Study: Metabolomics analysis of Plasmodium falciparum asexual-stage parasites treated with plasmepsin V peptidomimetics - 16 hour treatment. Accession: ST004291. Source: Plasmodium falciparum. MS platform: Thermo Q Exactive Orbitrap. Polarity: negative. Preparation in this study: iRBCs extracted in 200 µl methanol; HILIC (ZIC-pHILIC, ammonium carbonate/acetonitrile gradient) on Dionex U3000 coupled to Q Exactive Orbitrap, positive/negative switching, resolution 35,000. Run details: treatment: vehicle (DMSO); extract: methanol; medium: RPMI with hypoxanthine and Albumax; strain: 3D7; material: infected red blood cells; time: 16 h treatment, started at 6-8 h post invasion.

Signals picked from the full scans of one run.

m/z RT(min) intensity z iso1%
253.093 13.34 4.7e5 1 11
368.038 13.39 7.7e5 1 13
346.056 13.44 8.5e6 1 12
318.077 13.44 5.8e5 1 14
384.012 13.44 4.4e5 1 13
165.020 13.47 2.3e6 - -
528.135 13.50 3.6e5 1 19
259.021 13.54 3.2e5 - -
96.970 13.57 9.0e5 - -
363.151 13.57 5.0e5 1 16
121.030 13.57 3.6e5 - -
662.103 13.58 4.7e6 1 27
203.054 13.58 1.2e6 1 7
540.052 13.58 8.8e5 1 19
219.029 13.60 1.0e6 1 8
211.001 13.60 4.9e5 - -
844.185 13.60 4.3e5 1 32
377.130 13.62 1.4e6 1 16
401.106 13.62 3.0e5 1 16
195.051 13.63 2.8e7 1 7
181.072 13.65 3.8e7 1 7
239.031 13.65 5.7e5 - -
197.808 13.66 1.1e6 - -
195.811 13.66 8.0e5 - -
255.005 13.66 5.4e5 - -
199.805 13.66 4.5e5 - -
217.066 13.72 4.1e5 - -
96.970 13.76 6.9e6 - -
217.009 13.76 3.2e5 - -
134.895 13.77 6.9e5 - -
290.982 13.77 4.3e5 - -
399.128 13.77 4.1e5 - -
292.978 13.77 3.3e5 - -
217.048 13.79 6.3e7 1 7
165.041 13.80 2.1e6 1 5
162.839 13.80 4.2e5 - -
98.967 13.82 4.1e6 - -
197.808 13.82 3.3e6 - -
195.811 13.82 2.6e6 - -
199.805 13.82 1.7e6 - -
160.842 13.82 3.6e5 - -
366.911 13.83 3.2e5 - -
92.928 13.87 3.6e5 - -
228.099 13.87 3.3e5 - -
246.057 13.90 3.6e5 - -
373.209 13.91 8.8e5 1 19
258.764 13.93 3.3e5 - -
332.697 13.93 3.1e5 - -
182.835 13.95 3.1e5 - -
98.967 13.96 5.3e6 1 1
108.902 13.96 1.4e6 - -
330.077 13.96 3.4e5 - -
96.970 13.98 1.3e7 - -
275.054 13.98 1.2e7 1 10
239.077 13.99 6.1e5 - -
213.008 13.99 5.5e5 - -
184.832 13.99 3.6e5 - -
166.028 14.01 9.4e5 - -
168.025 14.01 4.0e5 - -
110.899 14.03 9.6e5 - -
261.138 14.04 2.9e6 1 13
88.040 14.07 1.0e6 - -
169.834 14.07 4.0e5 - -
168.036 14.09 3.3e5 - -
130.051 14.10 1.8e6 1 7
168.836 14.10 5.0e5 - -
174.828 14.10 3.0e5 - -
215.033 14.12 2.5e7 1 7
713.476 14.13 4.1e6 1 42
489.303 14.13 3.7e6 1 28
166.039 14.13 1.0e6 - -
170.833 14.13 8.8e5 - -
380.009 14.13 8.4e5 - -
134.865 14.13 3.8e5 - -
132.868 14.13 3.5e5 - -
306.076 14.15 6.4e7 1 12
172.831 14.15 6.3e5 - -
134.926 14.15 5.0e5 - -
346.030 14.15 3.6e5 1 10
382.007 14.15 3.5e5 - -
272.089 14.17 9.2e5 1 13
613.162 14.17 5.3e5 1 29
417.965 14.17 4.6e5 1 18
651.117 14.17 3.7e5 1 31
328.059 14.17 3.3e5 1 11
90.936 14.17 3.0e5 - -
306.040 14.18 5.4e5 - -
306.106 14.18 3.3e5 - -
487.306 14.20 1.1e7 1 27
344.033 14.20 3.0e6 1 13
152.535 14.21 1.6e6 - -
130.062 14.23 5.5e6 1 5
88.040 14.24 2.5e6 1 4
203.995 14.24 6.3e5 - -
230.018 14.29 7.4e5 - -
168.018 14.30 1.1e6 1 5
154.062 14.34 3.7e6 1 7
118.051 14.34 1.7e6 1 5
362.103 14.34 3.6e5 1 19
334.126 14.34 3.4e5 1 18
298.115 14.35 8.2e5 1 11
531.255 14.48 5.1e5 1 27
369.011 14.59 6.4e5 1 12
598.382 14.59 3.4e5 1 35
146.046 14.61 5.4e7 1 6
128.035 14.61 2.9e6 1 6
239.968 14.61 1.4e6 1 7
331.055 14.61 1.1e6 1 15
184.002 14.62 7.7e6 1 6
283.958 14.62 7.0e5 1 7
102.056 14.62 6.8e5 - -
406.966 14.62 5.3e5 - -
321.914 14.64 1.1e6 1 8
421.870 14.64 3.5e5 - -
146.023 14.67 3.3e5 - -
179.056 14.70 8.6e5 1 8
89.024 14.73 3.1e5 - -
325.125 14.75 2.5e6 1 14
513.329 14.76 1.8e6 - -
127.051 14.80 8.6e5 1 6
597.398 14.80 3.2e5 1 38
145.062 14.81 2.3e7 1 6
183.018 14.81 3.4e6 1 5
238.984 14.81 8.7e5 1 6
282.974 14.81 7.1e5 1 7
329.087 14.81 3.4e5 1 10
245.018 14.83 1.3e6 1 8
320.930 14.84 6.5e5 1 9
380.114 14.87 4.0e5 1 16
132.030 14.97 1.2e7 1 5
171.007 14.97 2.9e6 1 4
169.986 14.97 2.5e6 1 4
225.953 14.99 7.9e5 1 5
208.962 14.99 5.6e5 - -
429.058 14.99 3.6e5 1 17
307.898 15.00 6.9e5 1 5
95.986 15.11 1.0e6 - -
169.002 15.15 1.3e6 - -
131.046 15.16 6.3e6 1 5
113.036 15.16 5.1e5 1 7
268.959 15.16 4.2e5 - -
224.969 15.18 5.4e5 - -
306.914 15.18 4.7e5 1 6
231.003 15.19 7.7e5 1 9
124.007 15.21 4.1e5 - -
241.093 15.23 4.1e5 - -
96.970 15.29 1.1e6 - -
426.022 15.29 1.1e6 1 14
463.978 15.29 3.2e5 1 14
261.038 15.31 6.2e5 1 8
259.022 15.34 1.7e6 1 7
384.996 15.34 3.1e5 - -
96.969 15.35 2.0e6 - -
95.986 15.37 1.3e6 - -
347.040 15.39 1.3e6 1 11
451.329 15.43 3.8e6 1 27
116.956 15.43 3.3e5 - -
677.499 15.45 9.8e5 - -
96.970 15.47 3.5e6 - -
95.986 15.47 1.5e6 - -
139.976 15.47 1.5e6 - -
344.859 15.47 7.3e5 1 4
168.991 15.48 6.7e6 1 4
154.916 15.48 5.5e6 - -
206.947 15.48 2.5e6 1 4
244.903 15.48 1.6e6 1 3
156.914 15.48 8.2e5 - -
200.903 15.48 7.1e5 - -
444.815 15.48 4.3e5 1 5
498.774 15.48 3.5e5 - -
250.937 15.48 3.1e5 - -
104.035 15.51 1.0e6 - -
678.502 15.51 4.1e5 - -
739.499 15.53 5.6e5 - -
116.960 15.56 1.8e7 - -
160.950 15.56 1.4e7 1 3
298.862 15.56 1.8e6 - -
118.958 15.56 1.3e6 - -
129.019 15.56 5.9e5 1 4
360.862 15.56 3.3e5 - -
147.030 15.58 4.6e6 1 6
172.926 15.58 6.4e5 - -
294.826 15.58 4.2e5 - -
174.088 15.59 5.6e5 1 9
430.740 15.61 4.3e5 - -
436.774 15.63 1.6e6 - -
438.772 15.64 5.7e5 - -
236.861 15.66 1.1e7 1 3
104.035 15.66 2.2e6 1 4
556.372 15.66 3.3e5 1 39
160.002 15.66 3.1e5 - -
198.905 15.67 4.5e6 - -
336.818 15.67 3.1e6 - -
292.828 15.67 1.7e6 - -
95.986 15.67 1.6e6 1 3
398.818 15.67 1.0e6 1 7
254.873 15.67 6.2e5 - -
203.992 15.67 4.3e5 - -
376.771 15.67 4.2e5 - -
374.773 15.69 1.2e6 - -
474.729 15.69 5.1e5 - -
216.916 15.71 1.7e6 1 4
95.986 15.72 1.3e6 - -
512.685 15.72 4.4e5 - -
260.906 15.74 1.9e6 - -
338.816 15.74 9.5e5 1 5
229.012 15.74 6.7e5 - -
300.859 15.74 3.7e5 - -
400.816 15.74 3.4e5 - -
536.730 15.75 6.4e5 1 19
636.688 15.82 4.0e5 - -
674.645 15.82 3.2e5 - -
94.981 15.91 3.5e5 - -
244.903 15.94 3.4e5 - -
206.947 15.96 1.2e6 1 5
259.022 15.98 9.4e6 1 7
96.970 15.98 8.0e6 - -
328.804 15.98 4.2e5 - -
101.024 15.98 3.1e5 - -
95.986 15.99 9.4e5 - -
161.046 15.99 6.1e5 1 8
472.750 15.99 3.4e5 - -
272.838 16.01 2.7e6 1 2
357.000 16.01 7.9e5 1 9
394.955 16.01 5.2e5 1 9
96.970 16.02 9.0e6 - -
190.892 16.02 3.6e6 - -
196.926 16.02 3.1e6 1 1
225.161 16.02 3.1e6 - -
134.926 16.02 2.3e6 - -
308.814 16.02 1.1e6 - -
152.936 16.02 1.0e6 - -
234.882 16.02 8.9e5 - -
372.794 16.02 8.4e5 - -
368.835 16.02 3.5e5 - -
270.859 16.02 3.4e5 - -
232.903 16.04 2.1e6 - -
194.947 16.04 1.7e6 - -
252.848 16.04 1.3e6 - -
176.936 16.04 7.8e5 - -
192.890 16.04 5.2e5 - -
330.880 16.04 3.8e5 - -
408.770 16.04 3.7e5 - -
226.165 16.07 4.3e5 - -
289.033 16.25 1.2e6 1 8
96.970 16.41 1.6e6 - -
133.014 16.51 2.9e6 1 5
319.044 16.59 5.5e5 1 10
565.049 16.64 6.9e5 1 19
259.023 16.96 8.6e5 1 8
179.056 17.01 2.3e6 1 7
96.970 17.06 6.3e5 - -
96.970 17.16 6.6e5 - -
220.887 17.19 3.1e5 - -
514.329 17.34 8.5e5 - -
338.067 17.37 1.5e6 1 11
305.069 17.42 7.9e5 2 25
649.101 17.42 7.5e5 1 27
96.970 17.42 6.0e5 - -
611.146 17.44 4.8e6 1 26
487.306 17.44 4.9e5 1 28
687.057 17.44 3.1e5 1 33
184.986 17.59 5.6e5 1 4
96.970 17.62 6.2e5 - -
172.917 17.64 4.7e5 - -
96.970 17.96 5.4e5 - -
90.971 17.96 3.2e5 - -
152.927 18.06 3.5e5 - -
96.970 18.09 5.1e5 - -
90.971 18.14 3.1e5 - -
96.970 18.19 4.8e5 - -
96.960 18.24 4.4e5 - -
96.960 18.46 1.2e6 - -
290.968 18.51 5.8e5 1 7
88.988 18.53 3.7e5 - -
96.969 18.54 4.2e5 - -
96.960 18.56 1.9e6 - -
354.062 18.58 4.4e6 1 12
549.296 18.61 1.9e6 1 28
232.884 18.66 3.5e5 - -
118.942 18.66 3.1e5 - -
194.928 18.68 4.5e6 - -
96.960 18.68 2.7e6 - -
216.909 18.68 5.7e5 - -
88.988 18.68 4.0e5 - -
196.924 18.69 3.9e5 - -
152.918 18.73 5.2e5 - -
88.988 18.73 4.0e5 - -
436.957 18.79 3.7e5 1 9
96.969 18.84 4.9e5 - -
338.989 18.88 3.7e6 1 7
149.009 18.89 4.3e5 1 5
360.972 18.94 3.3e5 - -
90.971 18.96 3.4e5 - -
191.020 19.01 1.1e6 1 7
90.971 19.15 3.5e5 - -
90.971 19.21 3.6e5 - -
90.971 19.78 4.3e5 - -
90.971 20.15 4.5e5 - -
90.971 20.45 5.2e5 - -
90.971 20.59 5.6e5 - -
90.971 20.89 5.4e5 - -
90.971 21.01 5.5e5 - -
90.971 21.20 5.7e5 - -
90.971 21.40 5.8e5 - -
90.971 21.74 6.4e5 - -
256.891 21.80 4.1e5 - -
205.051 22.02 5.7e5 1 5
131.083 22.04 5.9e5 1 6
238.892 22.11 1.2e6 - -
90.971 22.31 5.8e5 - -
90.971 22.41 5.9e5 - -
90.971 22.71 5.3e5 - -
90.971 23.57 6.1e5 - -
173.105 24.06 2.8e6 1 6
229.062 24.06 5.6e5 1 7
90.971 24.49 6.4e5 - -
90.971 25.61 8.3e5 - -
90.971 25.99 8.1e5 - -
164.940 25.99 4.9e5 - -
238.908 25.99 3.4e5 - -
229.888 26.52 3.1e5 - -
190.919 26.66 5.9e5 - -
90.971 26.85 7.2e5 - -
256.891 27.16 4.3e5 - -
156.943 27.23 9.1e5 1 2
222.915 27.28 6.5e5 1 2
235.905 27.28 3.0e5 - -
262.907 27.30 3.1e5 - -
328.879 27.35 4.1e5 - -
394.851 27.35 4.0e5 1 5
288.887 27.35 3.3e5 1 5
291.895 27.36 3.4e5 1 4
94.981 27.50 4.5e5 - -
261.137 27.64 4.2e5 - -
347.886 27.64 3.1e5 - -
277.144 27.66 8.8e5 1 16
207.139 27.66 6.0e5 1 12
166.054 27.72 1.3e6 1 8
94.981 27.74 9.7e5 - -
288.156 27.75 4.9e5 1 17
516.332 27.77 5.5e5 1 16
235.170 27.81 3.2e5 - -
182.010 27.83 3.6e5 - -
224.166 27.86 3.4e5 - -
536.314 27.94 3.6e5 - -
487.306 27.95 3.2e6 1 27
225.161 27.97 3.3e7 1 13
325.184 27.97 2.5e6 1 21
339.200 27.97 1.2e6 - -
473.311 27.98 2.5e6 1 28
535.312 27.98 1.1e6 - -
453.335 28.01 2.0e6 - -
514.328 28.03 1.3e7 - -
763.505 28.03 5.5e5 - -
495.292 28.03 5.0e5 - -
213.186 28.09 5.1e5 1 21
227.167 28.09 3.8e5 - -
741.505 28.10 1.9e6 1 23
513.329 28.13 2.7e7 - -
677.499 28.13 1.6e7 1 42
248.080 28.13 5.3e5 2 37
227.202 28.13 3.1e5 - -
451.329 28.15 4.2e7 1 28
739.499 28.15 1.6e7 1 44
311.169 28.15 3.1e6 1 20
515.330 28.15 3.1e6 - -
761.482 28.15 1.6e6 1 48
391.284 28.15 7.9e5 1 26
243.197 28.15 4.2e5 - -
699.480 28.17 1.3e6 1 43
557.294 28.17 3.9e5 1 32
777.523 28.17 3.7e5 - -
297.153 28.18 9.3e5 1 21
114.936 28.18 5.4e5 - -
116.934 28.24 3.3e5 - -
783.464 28.27 3.7e5 - -
213.115 28.52 6.2e5 - -
303.037 28.78 3.1e5 1 15
109.004 28.80 3.4e5 - -
258.052 28.85 4.7e5 1 16
